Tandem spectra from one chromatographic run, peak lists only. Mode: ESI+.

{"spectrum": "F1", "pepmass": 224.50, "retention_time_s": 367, "productMz": [59.061,85.030,115.057,117.061,132.082,143.072,149.025,159.067,160.078,161.079,165.055,173.081,173.130,203.055,205.160,211.086,217.105,217.159,218.131,219.134,219.174,220.181], "RelativeIntensity": [0.07,0.16,0.13,0.09,0.14,0.05,0.16,0.13,1.00,0.17,0.06,0.07,0.17,0.09,0.20,0.10,0.08,0.10,0.45,0.09,0.07,0.08]}

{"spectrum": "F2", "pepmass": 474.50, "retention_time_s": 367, "productMz": [147.066,207.035,221.084,222.083,281.052,295.105,341.022,342.022,343.022,355.078,369.126,372.132,429.092,430.096,431.095,445.123,446.128,447.122,448.124,459.180,462.153,463.151], "RelativeIntensity": [0.32,0.21,0.37,0.13,0.19,0.20,0.94,0.30,0.28,0.17,0.42,0.12,0.98,0.13,0.25,1.00,0.43,0.21,0.15,0.15,0.26,0.17]}

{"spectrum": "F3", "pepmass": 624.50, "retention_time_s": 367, "productMz": [112.898,147.066,207.037,211.082,221.083,222.087,267.004,281.054,283.051,355.071,356.072,357.064,358.071,400.984,415.034,428.221,610.190,611.182,612.190,613.188,614.149,616.128], "RelativeIntensity": [0.07,0.05,0.05,0.07,0.15,0.05,0.09,0.14,0.05,0.59,0.25,0.12,0.09,0.05,0.04,0.04,1.00,0.80,0.42,0.18,0.05,0.09]}

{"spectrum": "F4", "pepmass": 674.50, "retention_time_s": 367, "productMz": [112.895,211.084,221.083,341.030,353.058,355.075,356.066,357.068,429.086,430.095,431.089,432.090,549.166,656.350,656.469,659.222,659.391,661.258,662.348,669.330,670.800,671.328], "RelativeIntensity": [0.27,0.47,0.25,0.31,0.31,0.68,0.23,0.29,1.00,0.70,0.22,0.40,0.22,0.18,0.55,0.43,0.55,0.18,0.18,0.19,0.56,0.40]}

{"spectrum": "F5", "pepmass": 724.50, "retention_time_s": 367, "productMz": [112.895,211.089,362.143,367.236,528.801,539.350,702.219,704.360,704.635,706.383,709.670,713.396,714.305,714.354,715.317,716.341,717.358,719.406,719.695,720.307,722.329,722.827], "RelativeIntensity": [0.27,0.36,0.32,0.44,0.21,0.18,0.18,0.51,0.24,0.24,0.18,0.30,0.18,0.24,0.18,0.24,0.18,0.42,0.64,1.00,0.18,0.24]}

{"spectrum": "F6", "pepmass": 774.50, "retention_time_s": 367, "productMz": [211.085,219.022,281.053,754.800,756.314,757.292,758.216,759.228,759.855,760.209,761.216,761.698,762.201,763.399,764.387,765.365,765.413,766.304,766.400,767.837,772.245,772.321], "RelativeIntensity": [0.30,0.20,0.50,0.14,0.28,0.47,0.74,0.66,0.47,0.67,0.40,0.14,0.21,1.00,0.42,0.23,0.17,0.14,0.24,0.14,0.53,0.28]}

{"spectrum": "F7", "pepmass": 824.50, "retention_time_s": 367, "productMz": [114.893,211.080,590.557,665.036,715.835,803.334,804.005,804.750,805.063,805.375,809.727,810.095,810.895,811.388,813.401,816.474,817.233,818.375,819.088,819.422,820.878,822.370], "RelativeIntensity": [0.36,0.79,0.28,0.30,0.31,0.33,0.33,0.33,0.37,0.87,0.42,0.41,0.50,0.66,1.00,0.33,0.42,0.50,0.33,0.50,0.33,0.55]}

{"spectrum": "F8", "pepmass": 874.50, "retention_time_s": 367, "productMz": [112.896,212.089,214.096,219.028,274.097,292.107,366.137,566.752,756.380,845.605,852.432,855.411,855.948,856.432,857.474,859.464,860.619,861.365,863.414,865.357,865.486,865.914], "RelativeIntensity": [0.17,0.21,0.17,0.26,0.86,0.20,0.22,0.27,0.24,0.33,1.00,0.25,0.25,0.33,0.17,0.25,0.33,0.33,0.42,0.17,0.25,0.34]}

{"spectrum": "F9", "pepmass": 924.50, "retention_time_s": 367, "productMz": [219.031,628.479,774.803,898.605,901.425,904.069,904.788,906.667,907.407,908.084,908.777,909.288,909.403,910.353,911.930,914.062,915.396,918.230,919.398,919.931,920.085,922.035], "RelativeIntensity": [0.28,0.46,0.29,0.32,0.36,0.32,0.32,0.56,0.48,1.00,0.72,0.92,0.48,0.40,0.32,0.48,0.80,0.89,0.40,0.40,0.32,0.77]}

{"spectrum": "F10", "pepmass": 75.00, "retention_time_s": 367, "productMz": [53.002,53.038,55.056,56.051,58.027,58.069,59.048,60.047,60.080,61.034,65.036,69.043,70.064], "RelativeIntensity": [0.13,0.09,0.04,0.08,0.02,0.10,1.00,0.11,0.03,0.23,0.05,0.17,0.02]}

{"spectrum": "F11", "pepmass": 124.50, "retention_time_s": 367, "productMz": [55.055,56.050,58.029,58.066,59.050,59.074,65.040,67.054,69.072,70.065,72.080,73.066,77.039,79.054,86.096,93.067,107.082,117.075,118.088,119.091,121.027,121.087], "RelativeIntensity": [0.13,0.08,0.08,0.68,0.48,0.19,0.18,0.07,0.08,0.13,0.08,0.11,0.12,0.10,0.12,0.10,0.09,0.15,1.00,0.09,0.20,0.09]}

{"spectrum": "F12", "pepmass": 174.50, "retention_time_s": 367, "productMz": [59.058,69.071,70.066,71.062,73.066,86.097,87.102,97.066,105.071,115.076,120.082,127.125,128.127,130.088,132.103,133.067,135.045,149.025,155.120,156.104,157.099,162.113], "RelativeIntensity": [0.08,0.19,0.06,0.10,0.08,1.00,0.08,0.11,0.07,0.07,0.21,0.93,0.11,0.06,0.31,0.13,0.06,0.08,0.14,0.23,0.07,0.07]}

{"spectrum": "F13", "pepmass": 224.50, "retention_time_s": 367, "productMz": [59.061,85.029,115.053,117.058,132.081,149.024,159.066,160.076,161.081,165.056,173.082,173.127,189.983,191.978,203.055,205.161,211.085,217.106,217.158,218.129,219.135,219.174], "RelativeIntensity": [0.04,0.16,0.11,0.06,0.10,0.12,0.11,1.00,0.14,0.04,0.09,0.16,0.06,0.04,0.07,0.14,0.07,0.05,0.08,0.36,0.06,0.05]}

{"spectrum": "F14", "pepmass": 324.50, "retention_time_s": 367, "productMz": [112.895,118.084,130.086,147.113,173.128,174.130,197.928,203.055,211.085,217.094,218.131,233.064,301.145,302.195,303.203,309.057,309.145,310.131,311.161,315.091,321.094,321.911], "RelativeIntensity": [0.06,0.06,0.09,0.06,1.00,0.12,0.06,0.06,0.05,0.05,0.06,0.04,0.07,0.08,0.04,0.04,0.07,0.04,0.12,0.07,0.04,0.04]}

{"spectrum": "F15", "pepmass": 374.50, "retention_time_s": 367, "productMz": [130.069,149.024,160.076,173.128,188.074,195.112,199.926,218.130,219.129,229.101,267.002,276.117,331.129,332.119,345.153,349.144,350.149,355.069,356.076,367.158,371.102,372.102], "RelativeIntensity": [0.18,0.48,0.31,0.20,0.19,1.00,0.21,0.91,0.20,0.35,0.28,0.20,0.20,0.35,0.16,0.66,0.20,0.53,0.23,0.50,0.34,0.16]}

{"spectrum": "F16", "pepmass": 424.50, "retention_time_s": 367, "productMz": [112.898,149.027,185.118,195.114,207.032,211.088,221.085,222.084,223.077,233.069,249.063,250.079,295.104,296.107,341.021,355.067,385.166,402.137,405.108,407.212,411.111,421.164], "RelativeIntensity": [0.25,0.30,0.23,0.31,0.42,0.22,0.67,0.23,0.33,0.85,0.25,0.28,0.47,0.44,0.44,0.24,0.36,0.22,1.00,0.25,0.28,0.26]}

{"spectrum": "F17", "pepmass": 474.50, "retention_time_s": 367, "productMz": [147.066,207.031,221.083,223.071,281.052,282.050,295.104,296.101,341.016,342.025,343.015,369.126,371.116,429.089,430.087,431.094,445.123,446.117,447.122,459.172,462.150,463.137], "RelativeIntensity": [0.24,0.22,0.34,0.11,0.20,0.11,0.25,0.16,1.00,0.33,0.23,0.31,0.13,0.69,0.30,0.18,0.78,0.27,0.21,0.15,0.12,0.13]}

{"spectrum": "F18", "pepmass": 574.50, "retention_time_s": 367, "productMz": [112.893,196.870,211.079,217.091,221.082,222.093,223.082,233.072,249.062,296.063,321.088,389.207,393.170,405.076,421.159,431.142,438.120,551.205,551.280,560.966,561.246,562.256], "RelativeIntensity": [0.29,0.15,0.28,0.15,0.14,0.16,0.16,0.15,0.12,0.13,0.22,0.42,0.12,0.12,0.13,0.13,0.13,0.14,0.14,0.14,1.00,0.18]}

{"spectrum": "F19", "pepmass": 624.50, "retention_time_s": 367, "productMz": [112.896,211.091,221.083,222.088,267.004,269.000,281.053,326.966,355.073,356.078,357.070,358.061,400.976,415.045,602.353,610.185,610.288,611.185,612.177,613.177,614.185,615.178], "RelativeIntensity": [0.05,0.05,0.19,0.06,0.09,0.05,0.15,0.04,0.61,0.18,0.15,0.05,0.05,0.05,0.07,1.00,0.05,0.66,0.50,0.09,0.10,0.12]}

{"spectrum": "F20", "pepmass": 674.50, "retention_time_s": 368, "productMz": [211.083,221.087,295.110,341.018,342.023,353.049,355.077,429.094,430.095,431.092,433.074,433.130,656.759,657.389,659.360,660.808,664.308,666.392,666.710,669.611,670.196,671.085], "RelativeIntensity": [0.26,0.19,0.28,0.55,0.19,0.22,0.42,1.00,0.63,0.34,0.19,0.31,0.19,0.24,0.52,0.31,0.19,0.19,0.19,0.19,0.19,0.24]}

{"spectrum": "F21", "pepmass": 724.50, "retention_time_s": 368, "productMz": [112.895,211.088,367.235,490.230,570.767,655.023,679.640,702.178,702.321,703.391,704.223,704.720,705.055,706.361,711.489,713.329,715.383,716.349,717.037,718.309,718.793,721.299], "RelativeIntensity": [0.36,0.36,0.72,0.39,0.34,0.36,0.37,0.37,0.84,0.84,0.38,0.38,0.38,0.38,0.38,0.47,1.00,0.71,0.38,0.47,0.38,0.96]}

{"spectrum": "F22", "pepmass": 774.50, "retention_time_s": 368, "productMz": [112.897,211.085,429.082,503.105,505.105,752.346,753.346,755.385,756.276,756.388,757.302,758.221,759.232,760.224,762.362,763.383,763.903,764.371,766.396,770.337,770.752,772.254], "RelativeIntensity": [0.28,0.45,0.25,0.33,0.24,0.29,0.73,0.51,0.96,0.29,0.50,1.00,0.52,0.72,0.33,0.84,0.30,0.56,0.45,0.26,0.41,0.32]}

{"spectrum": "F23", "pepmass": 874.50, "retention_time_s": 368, "productMz": [112.895,211.082,274.092,320.714,512.586,628.485,644.437,734.427,754.451,816.531,831.709,835.783,851.948,857.106,862.444,865.366,867.295,868.372,869.867,869.950,871.884,872.981], "RelativeIntensity": [0.45,1.00,0.52,0.33,0.33,0.28,0.28,0.30,0.40,0.42,0.43,0.32,0.75,0.32,0.54,0.65,0.98,0.87,0.22,0.22,0.44,0.33]}

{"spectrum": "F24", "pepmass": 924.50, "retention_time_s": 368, "productMz": [112.897,211.083,644.498,713.144,737.350,864.311,870.945,881.065,906.208,906.273,907.278,907.750,908.242,908.718,910.635,910.774,912.818,913.008,920.549,920.827,921.736,922.026], "RelativeIntensity": [0.30,0.64,0.32,0.66,0.34,0.37,0.37,0.65,0.56,0.75,0.37,0.38,0.38,0.38,0.38,0.38,0.38,0.75,0.38,0.28,0.28,1.00]}

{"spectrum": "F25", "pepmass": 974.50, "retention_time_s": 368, "productMz": [211.092,942.452,951.461,952.476,953.206,953.653,954.438,957.451,958.159,961.242,963.053,963.412,963.771,965.456,965.696,968.161,968.591,969.998,970.160,970.477,971.437,972.428], "RelativeIntensity": [0.75,0.45,0.72,0.45,0.41,0.54,0.45,0.63,0.91,0.41,1.00,0.45,0.45,0.55,0.59,0.46,0.36,0.64,0.55,0.55,0.64,0.37]}

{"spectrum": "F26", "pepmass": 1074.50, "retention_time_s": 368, "productMz": [112.895,114.894,194.975,211.083,971.855,1040.417,1046.274,1051.506,1052.550,1053.238,1053.488,1055.109,1057.532,1059.434,1062.488,1062.880,1065.427,1067.134,1068.488,1070.416,1071.120,1072.246], "RelativeIntensity": [0.28,0.12,0.18,0.35,0.20,0.21,0.41,0.42,0.42,0.21,0.16,0.21,0.42,0.42,0.42,0.31,0.21,0.52,0.42,0.31,1.00,0.10]}

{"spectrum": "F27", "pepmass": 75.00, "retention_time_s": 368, "productMz": [51.021,53.002,54.005,55.055,56.049,57.060,57.985,58.026,58.063,59.050,60.049,60.081,61.029,61.040,65.042,69.045,70.049,70.065,72.047,72.084,73.067], "RelativeIntensity": [0.02,0.11,0.02,0.04,0.02,0.06,0.03,0.02,0.02,1.00,0.06,0.07,0.07,0.07,0.08,0.25,0.03,0.03,0.05,0.04,0.05]}

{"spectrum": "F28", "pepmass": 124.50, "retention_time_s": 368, "productMz": [55.055,58.066,59.050,59.073,60.047,65.039,70.066,72.082,73.066,77.038,84.082,85.065,86.098,91.054,100.114,107.085,109.014,114.095,118.087,120.084,121.029,121.096], "RelativeIntensity": [0.05,0.42,0.38,0.29,0.05,0.12,0.10,0.07,0.06,0.09,0.07,0.06,0.08,0.08,0.05,0.05,0.05,0.06,1.00,0.09,0.05,0.07]}

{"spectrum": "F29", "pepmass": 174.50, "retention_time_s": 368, "productMz": [59.060,69.071,70.066,71.060,73.065,84.082,86.097,87.099,103.058,105.070,120.082,126.093,127.124,128.128,130.088,132.104,133.066,135.045,149.023,155.119,156.103,163.041], "RelativeIntensity": [0.08,0.19,0.07,0.08,0.09,0.07,0.75,0.06,0.07,0.10,0.21,0.07,1.00,0.08,0.08,0.23,0.16,0.08,0.12,0.17,0.21,0.08]}

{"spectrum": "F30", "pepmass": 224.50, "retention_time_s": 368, "productMz": [59.060,85.028,91.054,115.054,117.056,129.070,132.080,143.072,149.023,159.067,160.076,161.078,173.081,173.129,203.053,205.158,211.083,217.102,217.160,218.129,219.131,220.182], "RelativeIntensity": [0.07,0.26,0.06,0.11,0.09,0.06,0.18,0.06,0.14,0.13,1.00,0.18,0.12,0.16,0.11,0.16,0.09,0.06,0.11,0.44,0.05,0.05]}

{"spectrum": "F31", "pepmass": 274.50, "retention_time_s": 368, "productMz": [57.071,104.108,118.088,121.030,125.003,149.025,149.107,150.028,173.112,184.076,188.073,205.089,217.099,233.070,235.123,252.166,254.131,256.114,258.114,271.190], "RelativeIntensity": [0.02,0.06,0.03,0.04,0.03,1.00,0.02,0.12,0.02,0.02,0.03,0.06,0.06,0.02,0.03,0.03,0.03,0.02,0.10,0.02]}

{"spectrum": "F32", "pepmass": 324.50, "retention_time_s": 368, "productMz": [118.086,127.121,130.086,131.048,140.063,147.112,173.128,174.132,195.111,197.928,199.170,217.091,302.197,303.145,303.208,309.106,311.159,312.169,314.177,315.085,317.112,318.177], "RelativeIntensity": [0.08,0.06,0.07,0.05,0.05,0.04,1.00,0.08,0.05,0.07,0.04,0.08,0.08,0.05,0.04,0.04,0.07,0.06,0.06,0.08,0.08,0.07]}

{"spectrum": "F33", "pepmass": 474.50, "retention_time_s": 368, "productMz": [147.064,207.033,208.034,221.085,281.050,295.104,341.017,342.020,343.018,369.123,370.125,429.091,430.089,431.087,445.121,446.125,447.121,448.112,459.172,460.175,462.148,463.143], "RelativeIntensity": [0.31,0.26,0.13,0.35,0.20,0.30,0.95,0.32,0.16,0.34,0.16,0.59,0.32,0.29,1.00,0.24,0.29,0.14,0.15,0.14,0.23,0.16]}

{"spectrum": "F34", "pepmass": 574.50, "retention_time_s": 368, "productMz": [112.896,217.096,221.094,230.076,344.733,389.214,393.181,421.155,538.713,543.245,550.266,551.221,552.221,554.225,558.492,560.182,561.253,562.252,562.288,564.267,565.261,572.330], "RelativeIntensity": [0.16,0.11,0.23,0.18,0.11,0.16,0.16,0.12,0.11,0.11,0.11,0.14,0.22,0.17,0.11,0.11,1.00,0.33,0.11,0.21,0.36,0.17]}

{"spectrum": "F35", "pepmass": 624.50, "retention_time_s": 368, "productMz": [221.084,222.087,267.003,281.051,295.110,328.976,355.072,356.067,357.070,358.079,372.105,415.040,579.136,605.289,606.241,610.192,611.185,612.188,613.185,614.199,618.300,619.252], "RelativeIntensity": [0.18,0.06,0.11,0.16,0.07,0.06,0.79,0.48,0.16,0.07,0.07,0.09,0.10,0.09,0.12,1.00,0.90,0.58,0.17,0.15,0.11,0.12]}

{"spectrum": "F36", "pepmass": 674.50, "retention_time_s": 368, "productMz": [112.894,207.030,211.083,219.036,221.073,281.049,306.737,337.078,341.023,342.022,355.074,356.068,357.078,429.087,430.091,431.091,432.089,542.795,657.378,659.365,660.866,670.815], "RelativeIntensity": [0.13,0.25,0.35,0.15,0.14,0.56,0.16,0.17,0.60,0.26,0.78,0.32,0.19,1.00,0.76,0.14,0.28,0.16,0.38,0.35,0.18,0.41]}

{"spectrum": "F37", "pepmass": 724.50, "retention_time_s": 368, "productMz": [112.899,129.104,195.111,211.085,219.029,320.728,362.146,367.237,560.810,586.259,701.202,702.725,704.343,706.180,706.349,708.389,709.291,714.311,716.300,717.360,719.375,720.354], "RelativeIntensity": [0.24,0.67,0.23,1.00,0.44,0.23,0.31,0.56,0.39,0.24,0.69,0.34,0.35,0.35,0.26,0.35,0.35,0.48,0.26,0.40,0.66,0.70]}

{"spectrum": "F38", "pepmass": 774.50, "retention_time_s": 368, "productMz": [211.080,281.059,283.049,431.113,746.312,754.707,754.893,756.302,757.305,758.216,759.220,760.221,761.214,762.288,762.627,763.357,764.396,766.391,770.399,770.878,772.253,772.408], "RelativeIntensity": [0.19,0.15,0.33,0.24,0.18,0.18,0.14,0.40,0.20,1.00,0.56,0.47,0.33,0.22,0.14,0.64,0.15,0.15,0.15,0.15,0.22,0.44]}

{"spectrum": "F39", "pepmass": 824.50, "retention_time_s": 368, "productMz": [112.898,114.891,211.086,355.067,629.259,712.443,729.555,801.382,805.350,806.394,807.814,808.629,810.362,811.752,812.215,813.395,818.747,819.435,820.454,821.405,822.049,822.239], "RelativeIntensity": [0.41,0.25,0.56,0.28,0.29,0.62,0.32,0.38,0.88,0.58,0.33,0.25,1.00,0.42,0.25,0.42,0.51,0.25,0.59,0.75,0.25,0.76]}

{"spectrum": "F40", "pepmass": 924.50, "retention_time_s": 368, "productMz": [112.895,114.892,211.088,861.569,884.590,902.038,902.679,904.182,905.456,906.388,906.480,907.077,908.232,908.744,909.400,914.496,915.428,917.945,918.934,919.611,922.013,922.382], "RelativeIntensity": [0.32,0.22,0.46,0.20,0.27,0.68,0.20,0.20,0.20,0.75,0.27,0.44,0.24,0.27,0.48,0.21,0.27,0.27,0.21,0.21,1.00,0.21]}

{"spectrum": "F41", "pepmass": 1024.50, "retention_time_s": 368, "productMz": [112.893,114.893,211.086,222.983,249.047,296.066,910.222,924.203,966.531,1003.740,1004.102,1004.568,1007.515,1008.497,1009.556,1009.971,1010.453,1010.952,1014.457,1017.390], "RelativeIntensity": [0.49,0.10,0.53,0.14,0.05,0.25,0.09,0.19,0.29,0.40,0.30,0.30,0.30,0.20,0.20,0.30,1.00,0.30,0.80,0.15]}

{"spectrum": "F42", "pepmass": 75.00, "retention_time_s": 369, "productMz": [53.003,53.039,57.035,58.875,59.050,60.052,61.028,61.037,65.039,69.044,72.080], "RelativeIntensity": [0.07,0.03,0.03,0.05,1.00,0.08,0.02,0.16,0.06,0.12,0.04]}

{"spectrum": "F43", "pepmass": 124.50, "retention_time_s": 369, "productMz": [55.055,56.052,58.066,59.050,59.074,61.036,65.040,70.066,72.080,73.068,77.040,79.054,81.071,86.099,91.055,93.058,104.107,109.015,118.088,119.090,121.030,121.078], "RelativeIntensity": [0.05,0.04,0.65,0.15,0.17,0.06,0.16,0.09,0.05,0.06,0.10,0.06,0.06,0.06,0.09,0.05,0.05,0.07,1.00,0.09,0.06,0.06]}

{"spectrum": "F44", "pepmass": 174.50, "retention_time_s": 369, "productMz": [59.058,69.071,70.066,71.061,73.029,86.097,87.102,97.066,103.055,105.072,115.077,120.082,126.093,127.125,128.129,132.103,133.067,135.046,149.025,155.119,156.103,162.115], "RelativeIntensity": [0.07,0.20,0.09,0.10,0.06,1.00,0.07,0.11,0.08,0.09,0.06,0.16,0.05,0.79,0.08,0.24,0.09,0.06,0.08,0.10,0.16,0.07]}

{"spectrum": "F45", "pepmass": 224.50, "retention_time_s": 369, "productMz": [59.059,85.028,115.053,117.058,129.070,132.080,133.062,142.064,149.022,159.066,160.076,161.077,173.081,173.127,203.052,205.157,211.079,217.099,217.153,218.128,219.129,220.184], "RelativeIntensity": [0.06,0.30,0.11,0.12,0.05,0.12,0.07,0.06,0.16,0.10,1.00,0.17,0.11,0.13,0.10,0.17,0.09,0.07,0.07,0.35,0.05,0.06]}

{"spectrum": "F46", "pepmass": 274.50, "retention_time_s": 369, "productMz": [57.071,104.108,118.087,121.029,125.000,144.081,149.025,150.027,151.034,175.114,205.088,217.100,235.202,252.162,253.133,258.113,261.142,262.151,270.282], "RelativeIntensity": [0.03,0.06,0.03,0.03,0.05,0.02,1.00,0.13,0.02,0.03,0.08,0.08,0.02,0.03,0.04,0.11,0.04,0.02,0.02]}

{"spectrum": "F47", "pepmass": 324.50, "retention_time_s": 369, "productMz": [86.096,112.898,118.088,127.127,130.089,131.050,147.114,160.076,161.102,173.129,174.130,175.119,197.932,211.080,217.095,218.132,301.138,302.169,302.202,303.230,305.068,311.162], "RelativeIntensity": [0.05,0.05,0.11,0.06,0.14,0.07,0.05,0.05,0.09,1.00,0.14,0.07,0.07,0.06,0.07,0.08,0.08,0.08,0.10,0.05,0.06,0.11]}

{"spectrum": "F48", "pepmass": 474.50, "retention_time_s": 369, "productMz": [73.047,147.065,149.046,207.031,221.085,281.051,295.104,341.015,342.022,343.015,369.125,429.090,430.094,431.080,445.122,446.119,447.121,448.122,449.137,462.158,463.150,464.146], "RelativeIntensity": [0.13,0.44,0.15,0.24,0.42,0.23,0.39,1.00,0.24,0.26,0.35,0.65,0.29,0.16,1.00,0.41,0.29,0.16,0.14,0.20,0.15,0.17]}

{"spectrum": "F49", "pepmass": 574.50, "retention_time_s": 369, "productMz": [112.896,196.867,217.094,221.087,223.086,233.069,244.793,282.061,283.054,306.737,355.078,371.115,389.137,412.149,427.087,525.254,534.181,551.226,561.246,562.237,566.251,568.175], "RelativeIntensity": [0.09,0.09,0.11,0.25,0.09,0.11,0.09,0.08,0.08,0.08,0.09,0.09,0.11,0.09,0.12,0.11,0.12,0.19,1.00,0.17,0.17,0.22]}

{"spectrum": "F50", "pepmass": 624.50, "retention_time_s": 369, "productMz": [112.899,207.036,221.088,222.087,223.084,267.004,281.058,295.106,297.108,355.074,356.078,357.073,371.125,437.129,465.057,489.077,610.184,611.194,612.183,613.191,614.292,622.602], "RelativeIntensity": [0.04,0.06,0.16,0.06,0.07,0.09,0.13,0.05,0.05,0.62,0.19,0.13,0.05,0.07,0.05,0.08,1.00,0.65,0.43,0.19,0.08,0.04]}

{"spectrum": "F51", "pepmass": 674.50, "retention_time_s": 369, "productMz": [112.895,211.084,219.024,221.077,225.063,281.055,337.062,341.019,342.017,343.209,355.069,429.084,430.099,431.095,544.246,600.012,653.148,660.360,661.806,667.777,671.081,671.324], "RelativeIntensity": [0.37,0.27,0.17,0.19,0.27,0.19,0.23,0.85,0.17,0.17,0.71,1.00,0.69,0.59,0.21,0.22,0.18,0.35,0.23,0.24,0.27,0.24]}

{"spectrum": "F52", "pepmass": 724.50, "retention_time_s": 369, "productMz": [112.896,114.893,211.079,320.709,337.070,427.078,502.652,697.105,702.364,703.399,704.402,706.848,706.998,707.129,707.272,710.580,712.311,714.320,716.345,719.370,719.716,720.360], "RelativeIntensity": [0.45,0.33,0.49,0.30,0.43,0.32,0.30,0.36,0.36,0.40,0.36,0.36,0.45,0.27,0.27,0.54,0.72,0.27,0.27,1.00,0.36,0.73]}

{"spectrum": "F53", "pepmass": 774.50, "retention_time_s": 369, "productMz": [211.084,219.029,751.691,755.281,756.280,757.331,758.227,758.354,759.232,759.399,760.223,760.722,761.226,762.158,763.394,764.237,764.399,765.452,766.394,767.681,768.671,772.262], "RelativeIntensity": [0.39,0.29,0.32,0.27,0.61,0.43,0.78,0.22,0.65,0.29,0.74,0.22,0.25,0.25,1.00,0.22,0.58,0.33,0.36,0.25,0.22,0.49]}

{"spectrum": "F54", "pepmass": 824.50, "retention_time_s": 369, "productMz": [211.083,337.062,443.058,462.651,614.506,687.599,766.370,800.938,801.310,805.326,805.372,806.334,809.315,810.072,811.220,814.090,814.671,815.400,816.409,816.829,819.038,822.246], "RelativeIntensity": [0.31,0.26,0.32,0.17,0.40,0.21,0.44,0.23,0.23,0.17,1.00,0.26,0.23,0.34,0.23,0.17,0.17,0.23,0.43,0.23,0.17,0.23]}

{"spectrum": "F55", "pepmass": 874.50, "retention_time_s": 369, "productMz": [112.900,114.893,211.082,274.095,292.113,586.518,693.679,711.899,776.399,797.263,800.536,806.204,830.902,833.933,850.701,854.651,854.928,862.451,866.229,866.445,868.392,870.882], "RelativeIntensity": [0.34,0.26,0.29,0.66,0.38,0.51,0.28,0.21,0.29,0.22,0.22,0.22,0.30,0.30,1.00,0.23,0.31,0.31,0.31,0.39,0.70,0.31]}

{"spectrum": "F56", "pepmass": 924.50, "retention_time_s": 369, "productMz": [112.900,211.087,670.517,848.293,900.796,901.380,905.009,906.273,907.081,907.438,907.789,912.347,912.738,912.945,914.434,916.445,919.190,919.357,919.481,921.932,922.003,922.142], "RelativeIntensity": [0.26,0.48,0.30,0.42,0.51,0.69,0.77,0.95,0.35,0.34,0.60,0.52,0.60,0.34,0.52,0.26,0.26,0.78,0.26,0.26,1.00,0.35]}

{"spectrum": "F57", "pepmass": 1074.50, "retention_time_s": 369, "productMz": [211.087,1000.958,1040.871,1043.155,1052.883,1053.044,1053.580,1054.194,1054.291,1055.997,1056.506,1057.328,1057.475,1059.391,1059.998,1060.913,1064.264,1068.073,1069.532,1070.290,1071.574,1071.995], "RelativeIntensity": [0.63,0.52,0.53,0.39,0.80,0.53,0.40,0.40,1.00,0.53,0.40,0.53,0.53,0.40,0.40,0.53,0.53,0.53,0.53,0.53,0.93,0.80]}

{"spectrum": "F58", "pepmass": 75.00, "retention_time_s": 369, "productMz": [51.024,53.004,53.041,55.022,55.055,58.033,58.066,59.051,60.049,60.081,61.040,65.039,69.046,70.066,72.082], "RelativeIntensity": [0.02,0.12,0.05,0.02,0.04,0.03,0.06,1.00,0.07,0.03,0.22,0.02,0.17,0.08,0.02]}

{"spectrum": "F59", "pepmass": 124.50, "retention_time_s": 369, "productMz": [56.052,58.066,59.049,59.073,60.047,60.079,65.039,67.055,70.066,72.082,73.065,81.069,86.097,91.055,93.058,103.058,104.107,108.080,118.087,119.090,121.030,122.097], "RelativeIntensity": [0.09,0.62,0.18,0.28,0.06,0.06,0.12,0.07,0.10,0.10,0.10,0.06,0.08,0.10,0.07,0.07,0.06,0.05,1.00,0.12,0.08,0.05]}

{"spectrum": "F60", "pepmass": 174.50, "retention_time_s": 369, "productMz": [59.060,69.069,70.064,71.060,73.064,86.096,87.098,97.064,105.069,115.075,120.080,121.029,127.124,128.126,132.102,133.065,135.045,149.024,155.120,156.102,162.112,163.041], "RelativeIntensity": [0.06,0.13,0.08,0.07,0.07,1.00,0.06,0.10,0.07,0.08,0.18,0.06,0.83,0.11,0.24,0.14,0.08,0.09,0.14,0.17,0.08,0.06]}

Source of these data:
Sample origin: Homo sapiens
MS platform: TripleTOF 5600+
Material: serum
Clinical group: NASH without carcinoma
Method: SWATH positive mode
Study: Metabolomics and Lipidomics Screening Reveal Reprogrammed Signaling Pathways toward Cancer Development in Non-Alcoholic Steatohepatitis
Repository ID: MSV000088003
